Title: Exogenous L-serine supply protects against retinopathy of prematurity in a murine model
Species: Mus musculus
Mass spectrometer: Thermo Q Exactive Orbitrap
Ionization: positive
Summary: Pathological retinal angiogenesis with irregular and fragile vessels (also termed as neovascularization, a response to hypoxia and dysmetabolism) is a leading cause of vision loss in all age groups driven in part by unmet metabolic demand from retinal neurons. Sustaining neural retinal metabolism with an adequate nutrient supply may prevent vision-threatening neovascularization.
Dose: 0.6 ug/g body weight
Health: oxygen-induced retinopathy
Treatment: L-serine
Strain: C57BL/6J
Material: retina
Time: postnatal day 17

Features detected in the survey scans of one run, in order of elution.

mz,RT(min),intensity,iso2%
89.035,3.40,5.1e4,-
185.117,3.40,5.0e4,-
233.095,3.40,5.0e4,-
91.051,3.40,4.9e4,-
312.216,3.40,4.8e4,-
302.231,3.40,4.6e4,-
170.092,3.40,4.4e4,-
253.100,3.40,4.3e4,-
89.071,3.40,4.3e4,-
142.061,3.40,4.3e4,-
123.066,3.40,4.2e4,-
153.077,3.40,4.2e4,-
154.097,3.40,4.2e4,-
130.061,3.40,4.0e4,-
270.314,3.40,3.9e4,-
141.077,3.40,3.9e4,-
215.127,3.40,3.7e4,-
476.305,3.40,3.7e4,-
166.020,3.40,3.6e4,-
116.082,3.40,3.6e4,-
84.081,3.40,3.5e4,-
129.066,3.40,3.5e4,-
123.117,3.40,3.5e4,-
149.096,3.40,3.2e4,-
151.097,3.40,3.2e4,-
109.065,3.40,3.1e4,-
195.087,3.40,3.0e4,-
115.050,3.40,3.0e4,-
134.071,3.40,2.8e4,-
181.122,3.40,2.5e4,-
96.056,3.40,2.5e4,-
231.169,3.40,2.5e4,-
170.117,3.40,2.4e4,-
169.072,3.40,2.4e4,-
275.141,3.43,1.1e5,-
399.008,3.43,1.0e5,-
432.279,3.43,5.3e4,-
378.982,3.43,3.2e4,-
144.102,3.43,2.6e4,-
259.020,3.43,2.5e4,-
